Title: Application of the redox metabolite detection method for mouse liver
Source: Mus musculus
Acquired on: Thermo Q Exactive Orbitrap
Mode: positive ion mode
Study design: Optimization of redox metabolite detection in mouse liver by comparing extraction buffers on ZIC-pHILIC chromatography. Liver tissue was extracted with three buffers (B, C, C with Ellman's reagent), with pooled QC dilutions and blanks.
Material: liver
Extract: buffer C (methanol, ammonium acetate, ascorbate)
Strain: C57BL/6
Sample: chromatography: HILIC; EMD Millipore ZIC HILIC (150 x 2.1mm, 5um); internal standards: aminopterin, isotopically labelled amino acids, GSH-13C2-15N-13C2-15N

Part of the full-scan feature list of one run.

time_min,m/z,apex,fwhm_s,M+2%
1.95,269.226,2.2e5,15,-
1.95,317.210,2.1e5,7,-
1.95,546.283,1.9e5,10,-
1.95,744.587,1.6e5,16,-
1.95,622.305,1.6e5,9,-
1.95,235.169,1.4e5,10,-
1.95,638.329,1.2e5,7,-
1.95,87.621,1.1e5,9,-
1.95,81.618,1.0e5,10,-
1.97,304.175,2.2e5,9,-
1.97,444.331,1.3e5,6,-
1.97,280.263,1.1e5,9,-
1.97,81.617,9.5e4,15,-
1.97,78.173,9.1e4,12,-
2.00,403.232,1.9e5,9,-
2.00,526.313,1.9e5,7,-
2.00,339.252,1.6e5,7,-
2.00,452.373,1.3e5,9,-
2.00,84.946,9.1e4,6,-
2.02,369.351,2.1e5,10,-
2.02,548.370,2.1e5,7,-
2.02,603.292,1.8e5,7,-
2.02,747.607,1.2e5,19,-
2.02,178.123,1.2e5,7,-
2.02,146.980,1.1e5,12,-
2.02,78.174,9.5e4,10,-
2.05,701.558,2.5e5,10,-
2.05,125.000,2.4e5,12,-
2.05,84.286,2.1e5,6,-
2.05,555.291,1.7e5,7,-
2.05,456.404,1.4e5,9,-
2.05,732.606,1.4e5,9,-
2.07,478.292,2.8e5,12,-
2.07,277.100,1.8e5,7,-
2.12,116.061,2.6e5,6,-
2.15,511.359,2.2e5,9,-
2.22,531.309,2.4e5,16,-
2.22,167.007,2.3e5,15,-
2.22,137.015,2.2e5,13,-
2.22,91.770,1.7e5,21,-
2.24,168.039,2.7e5,18,-
2.27,519.325,2.8e5,22,-
2.27,223.088,2.7e5,15,-
2.29,89.842,1.1e5,19,-
2.32,790.536,2.8e5,7,-
2.32,738.506,1.8e5,10,-
2.34,814.686,2.0e5,33,-
2.34,489.398,1.7e5,10,-
2.37,251.094,1.8e5,7,-
2.37,831.571,1.6e5,21,-
2.37,773.586,1.5e5,21,-
2.37,774.599,1.2e5,12,-
2.37,136.105,9.5e4,13,-
2.39,152.128,1.5e5,22,-
2.39,282.278,1.3e5,13,-
2.42,619.163,2.8e5,7,-
2.42,219.195,2.1e5,397,-
2.42,736.575,2.0e5,15,-
2.42,172.133,1.2e5,30,-
2.42,174.112,1.1e5,16,-
2.44,231.170,2.6e5,9,-
2.44,361.365,2.0e5,185,-
2.44,116.053,1.8e5,218,-
2.44,235.100,1.7e5,12,-
2.44,790.619,1.4e5,22,-
2.44,223.052,1.4e5,13,-
2.44,788.670,1.3e5,31,-
2.44,449.348,1.2e5,10,-
2.47,284.196,2.4e5,13,-
2.47,828.550,2.1e5,52,-
2.47,820.524,1.4e5,10,-
2.49,184.181,1.0e5,52,-
2.52,228.096,1.4e5,10,-
2.52,252.123,1.2e5,7,-
2.52,128.107,1.1e5,27,-
2.52,117.139,1.0e5,13,-
2.52,236.222,8.5e4,9,-
2.52,172.097,6.6e4,9,-
2.54,195.057,1.9e5,13,-
2.54,242.112,1.4e5,24,-
2.54,91.769,6.6e4,15,-
2.57,386.136,1.7e5,19,-
2.57,219.095,1.4e5,13,-
2.57,205.042,1.3e5,9,-
2.57,615.211,1.3e5,7,-
2.57,105.070,9.1e4,12,-
2.59,240.180,2.6e5,12,-
2.59,194.085,1.4e5,170,-
2.59,177.047,1.1e5,15,-
2.59,87.175,1.0e5,15,-
2.59,415.211,1.0e5,216,-
2.59,75.093,9.5e4,36,-
2.59,71.990,9.2e4,12,-
2.59,253.082,9.0e4,45,-
2.59,120.081,8.2e4,27,-
2.59,91.054,7.5e4,15,-
2.59,115.112,5.6e4,18,-
2.62,796.524,2.4e5,34,-
2.62,438.378,1.4e5,60,-
2.62,212.149,1.4e5,9,-
